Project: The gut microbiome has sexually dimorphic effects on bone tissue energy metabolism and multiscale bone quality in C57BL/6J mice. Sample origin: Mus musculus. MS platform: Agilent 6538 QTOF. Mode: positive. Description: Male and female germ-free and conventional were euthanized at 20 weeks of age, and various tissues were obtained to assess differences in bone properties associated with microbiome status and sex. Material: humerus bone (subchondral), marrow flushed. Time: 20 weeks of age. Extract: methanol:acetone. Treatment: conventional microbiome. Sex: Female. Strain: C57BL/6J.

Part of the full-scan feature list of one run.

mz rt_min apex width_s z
111.943 12.88 2.0e3 42 -
105.940 12.88 1.6e3 19 -
102.123 12.88 1.5e3 8 -
1221.964 12.88 1.2e3 12 -
108.961 12.90 2.4e3 5 -
126.957 12.90 2.1e3 7 -
262.918 12.90 1.5e3 108 -
141.933 12.90 1.4e3 10 -
381.291 12.95 1.2e3 27 -
236.851 12.95 1.1e3 19 -
148.906 12.97 1.2e3 93 -
193.923 12.97 1.1e3 11 -
114.955 12.99 2.5e3 33 -
220.880 12.99 1.3e3 26 -
226.152 12.99 1.1e3 29 -
158.972 13.01 1.4e3 56 -
148.105 13.01 1.3e3 12 -
241.877 13.04 1.7e3 52 -
137.106 13.08 3.4e3 60 -
115.960 13.08 2.7e3 12 -
110.941 13.08 2.1e3 104 -
162.123 13.08 1.4e3 29 -
137.102 13.11 3.8e3 19 -
141.957 13.11 1.8e3 12 -
102.127 13.11 1.4e3 8 -
200.852 13.11 1.2e3 35 -
139.104 13.11 1.1e3 11 -
218.915 13.11 1.1e3 16 -
217.103 13.13 3.7e3 5 -
141.953 13.13 3.1e3 63 -
174.874 13.13 1.6e3 25 -
113.939 13.13 1.5e3 20 -
175.118 13.13 1.1e3 5 -
108.957 13.15 3.8e3 75 -
175.915 13.15 1.5e3 16 -
166.128 13.15 1.4e3 14 -
126.124 13.15 1.2e3 20 -
204.884 13.17 1.2e3 19 -
132.099 13.17 1.1e3 31 -
160.176 13.17 1.0e3 10 -
166.936 13.20 1.4e3 23 -
1521.958 13.20 9.4e2 35 -
148.110 13.22 1.7e3 61 -
134.887 13.22 1.5e3 18 -
616.735 13.24 1.4e3 8 -
152.901 13.24 1.2e3 12 -
220.875 13.26 1.3e3 19 -
134.891 13.26 1.3e3 25 -
126.965 13.29 2.2e3 22 -
106.047 13.29 8.8e2 11 -
126.961 13.31 2.6e3 20 -
305.148 13.31 1.8e3 46 -
126.997 13.31 1.8e3 14 -
125.960 13.31 1.5e3 16 -
146.077 13.31 1.3e3 10 -
215.083 13.33 1.3e3 89 -
256.902 13.33 1.2e3 29 -
114.088 13.33 9.3e2 11 -
625.741 13.36 1.5e3 10 -
139.002 13.36 1.0e3 12 -
214.136 13.40 1.5e3 71 -
175.118 13.40 1.0e3 10 -
295.188 13.40 9.3e2 16 -
294.896 13.42 1.4e3 52 -
164.925 13.45 2.5e3 45 -
100.939 13.45 8.9e2 14 -
120.078 13.47 2.1e3 37 -
99.998 13.47 1.2e3 33 -
110.056 13.47 1.1e3 30 -
102.007 13.47 8.3e2 14 -
136.996 13.49 1.4e3 23 -
114.951 13.49 1.3e3 12 -
634.349 13.49 1.3e3 11 -
132.099 13.49 1.1e3 19 -
319.219 13.49 1.1e3 19 -
132.899 13.49 9.5e2 19 -
288.918 13.51 1.6e3 84 -
142.945 13.51 1.5e3 19 -
166.128 13.54 1.6e3 15 -
285.276 13.56 2.6e3 98 -
1521.954 13.56 1.3e3 76 -
220.880 13.56 9.2e2 12 -
217.103 13.58 4.0e3 23 -
141.957 13.60 2.2e3 8 -
301.134 13.63 1.8e3 34 -
140.915 13.63 1.4e3 44 -
297.164 13.63 1.3e3 56 -
160.176 13.65 1.1e3 23 -
240.958 13.65 1.0e3 10 -
295.188 13.65 9.4e2 23 -
116.973 13.70 1.2e3 12 -
217.097 13.72 3.1e3 11 -
243.936 13.72 1.6e3 48 -
132.063 13.72 1.4e3 63 -
104.104 13.72 1.3e3 31 -
289.119 13.72 1.1e3 5 -
218.915 13.74 1.4e3 14 -
128.948 13.76 1.4e3 69 -
139.002 13.76 1.2e3 14 -
175.118 13.76 1.0e3 11 -
226.152 13.79 8.9e2 12 -
231.905 13.81 2.6e3 40 -
305.154 13.81 1.6e3 10 -
250.174 13.81 1.3e3 10 -
102.127 13.83 2.0e3 44 -
220.932 13.83 1.4e3 19 -
240.953 13.83 1.2e3 14 -
114.955 13.85 1.8e3 46 -
425.210 13.85 1.0e3 18 -
193.991 13.88 8.8e2 10 -
214.910 13.90 3.2e3 15 -
136.996 13.90 1.7e3 10 -
660.961 13.90 1.7e3 5 -
305.148 13.90 1.6e3 8 -
267.261 13.90 1.2e3 14 -
193.972 13.90 1.1e3 15 -
201.883 13.90 1.0e3 12 -
126.997 13.92 2.2e3 29 -
111.940 13.92 1.8e3 69 -
554.470 13.92 1.3e3 7 -
256.902 13.95 8.3e2 8 -
150.127 13.97 1.8e3 20 -
141.953 13.99 1.9e3 25 -
102.123 13.99 1.5e3 7 -
125.984 14.06 1.9e3 48 -
561.972 14.06 1.9e3 11 -
102.937 14.06 1.3e3 7 -
214.136 14.08 1.2e3 15 -
160.176 14.08 7.8e2 12 -
353.263 14.10 2.4e3 52 -
102.127 14.10 1.8e3 31 -
239.234 14.10 9.8e2 23 -
132.063 14.13 1.9e3 44 -
121.086 14.13 1.0e3 7 -
120.964 14.15 3.1e3 94 -
161.981 14.15 1.7e3 8 -
142.945 14.15 1.5e3 22 -
220.927 14.17 1.6e3 18 -
175.915 14.17 1.5e3 29 -
113.939 14.17 1.3e3 26 -
108.961 14.19 2.7e3 12 -
217.097 14.22 3.8e3 8 -
162.916 14.24 1.7e3 16 -
140.915 14.24 1.2e3 8 -
139.002 14.24 1.1e3 14 -
105.940 14.26 1.6e3 19 -
105.068 14.26 9.4e2 11 -
230.884 14.29 1.8e3 31 -
138.994 14.29 1.5e3 12 -
220.932 14.29 1.4e3 8 -
148.110 14.31 2.0e3 10 -
262.918 14.31 1.2e3 22 -
214.136 14.33 1.5e3 54 -
114.951 14.35 2.1e3 56 -
100.074 14.35 1.3e3 34 -
134.891 14.35 1.0e3 16 -
305.239 14.35 9.0e2 8 -
215.119 14.38 1.3e3 27 -
220.875 14.38 9.0e2 12 -
174.143 14.40 1.9e3 40 -
132.899 14.40 1.6e3 18 -
128.948 14.42 1.1e3 12 -
267.113 14.47 1.1e3 14 -
134.093 14.49 1.6e3 82 -
126.961 14.49 1.5e3 12 -
297.164 14.49 1.2e3 22 -
301.134 14.51 1.5e3 37 -
110.974 14.51 1.1e3 16 -
295.188 14.54 1.5e3 49 -
425.210 14.54 1.4e3 63 -
160.176 14.54 1.0e3 33 -
150.123 14.56 2.5e3 46 -
132.099 14.56 1.3e3 41 -
285.271 14.60 2.0e3 19 -
130.155 14.60 1.4e3 72 -
104.104 14.60 1.2e3 14 -
220.927 14.63 1.5e3 18 -
162.916 14.65 1.4e3 11 -
123.007 14.65 9.7e2 26 -
161.977 14.67 1.3e3 29 -
102.007 14.67 1.1e3 12 -
226.152 14.67 8.8e2 8 -
114.088 14.69 1.2e3 16 -
215.083 14.72 9.1e2 11 -
100.939 14.74 1.4e3 16 -
193.991 14.74 9.0e2 27 -
158.972 14.76 1.8e3 69 -
138.994 14.76 1.4e3 30 -
134.093 14.79 1.9e3 15 -
262.918 14.79 1.3e3 12 -
222.895 14.79 8.3e2 14 -
120.968 14.83 2.6e3 18 -
137.106 14.85 3.2e3 57 -
301.140 14.85 1.4e3 38 -
111.943 14.88 1.5e3 10 -
441.294 14.88 1.1e3 12 -
102.127 14.90 1.5e3 23 -
230.889 14.90 1.0e3 14 -
301.134 14.92 1.6e3 30 -
148.906 14.92 1.3e3 53 -
